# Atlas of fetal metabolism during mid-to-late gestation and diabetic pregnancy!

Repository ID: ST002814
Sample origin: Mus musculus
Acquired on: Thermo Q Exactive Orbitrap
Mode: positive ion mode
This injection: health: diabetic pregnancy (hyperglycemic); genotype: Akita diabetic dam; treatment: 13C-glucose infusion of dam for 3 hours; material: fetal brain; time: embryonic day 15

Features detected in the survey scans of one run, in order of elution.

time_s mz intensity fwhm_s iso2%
1418 196.0117 1.3e4 136 -
1418 210.0272 1.2e4 164 -
1418 169.0010 1.1e4 125 -
1418 270.3135 8.7e3 43 -
1418 209.0116 5.1e3 86 -
1422 207.0164 1.2e4 143 -
1422 202.9624 7.2e3 189 -
1422 194.0041 5.1e3 97 -
1422 216.9410 3.4e3 43 -
1422 140.0698 3.4e3 36 -
1426 242.2825 2.6e4 50 -
1426 216.9779 6.1e3 108 -
1426 171.1195 5.7e3 50 -
1426 343.2032 3.5e3 25 -
1426 166.9651 3.2e3 43 -
1429 214.2515 1.9e4 64 -
1429 212.0233 5.1e3 122 -
1429 252.0468 3.1e3 28 -
1433 212.0616 1.2e4 43 -
1436 230.1292 4.8e3 25 -
1436 388.3394 3.6e3 47 -
1440 193.0009 8.4e4 146 -
1440 194.9962 3.3e4 139 -
1440 214.9823 1.4e4 171 -
1440 295.9708 5.8e3 153 -
1440 181.0134 3.8e3 50 -
1440 468.3859 3.8e3 21 -
1440 183.0165 3.4e3 21 -
1440 113.0594 3.3e3 39 -
1443 181.9960 8.5e3 121 -
1443 244.2616 5.5e3 39 -
1443 81.0172 3.6e3 39 -
1447 239.1272 5.0e3 65 -
1451 196.9939 4.7e3 83 -
1451 201.1473 4.0e3 75 -
1454 164.1062 4.4e3 65 -
1454 346.0294 3.4e3 25 -
1458 212.0897 3.8e4 36 -
1458 171.1194 6.1e3 25 -
1458 181.1324 3.5e3 22 -
1462 212.1205 3.8e3 36 -
1465 212.0737 1.1e4 43 -
1465 209.0592 4.1e3 61 -
1465 285.1786 3.8e3 43 -
1465 192.1372 3.7e3 50 -
1468 179.1056 5.6e3 97 -
1468 269.2092 4.6e3 114 -
1468 166.1429 3.6e3 76 -
1468 208.1615 3.5e3 54 -
1468 296.2563 3.3e3 21 -
1472 212.0092 9.8e3 54 -
1472 267.1699 3.5e3 36 -
1476 199.0957 4.4e3 76 -
1476 245.2093 4.2e3 93 -
1476 143.0695 3.7e3 18 -
1479 241.2148 4.4e3 75 -
1479 538.0089 3.4e3 29 -
1483 241.1780 4.4e3 139 -
1483 199.1317 4.4e3 82 -
1487 224.0901 4.9e3 93 -
1487 144.0800 3.8e3 32 -
1487 257.2201 3.4e3 29 -
1490 258.2774 6.3e3 61 -
1490 171.1718 6.3e3 79 -
1490 254.1482 4.3e3 57 -
1490 242.1736 3.8e3 68 -
1498 195.1368 4.0e3 104 -
1498 157.1328 4.0e3 36 -
1501 300.9263 3.7e3 18 -
1501 260.1475 3.5e3 33 -
1501 253.1462 3.5e3 43 -
1505 171.0526 6.5e3 39 -
1508 343.2031 3.5e3 47 -
1512 194.1529 1.4e4 50 -
1515 409.2417 7.5e3 228 -
1515 230.1292 6.4e3 43 -
1515 174.1478 4.7e3 46 -
1515 139.0746 4.3e3 158 -
1519 212.0723 1.4e4 49 -
1519 267.1698 3.8e3 21 -
1523 230.2464 6.4e4 42 -
1523 171.1195 7.6e3 78 -
1523 241.1431 5.0e3 185 -
1523 323.1677 4.2e3 108 -
1523 179.1168 4.2e3 68 -
1526 212.0630 2.6e4 14 -
1526 159.1483 9.0e3 224 -
1526 341.2159 6.2e3 152 -
1526 268.1525 4.5e3 46 -
1526 331.1839 3.9e3 61 -
1526 226.0967 3.8e3 25 -
1526 141.0650 3.6e3 64 -
1529 171.1041 7.1e3 245 -
1529 171.1057 6.7e3 89 -
1529 239.1274 5.8e3 118 -
1529 119.0851 4.1e3 99 -
1529 138.0542 3.3e3 25 -
1533 212.0585 2.7e4 39 -
1533 304.2978 1.5e4 53 -
1533 171.1034 5.9e3 136 -
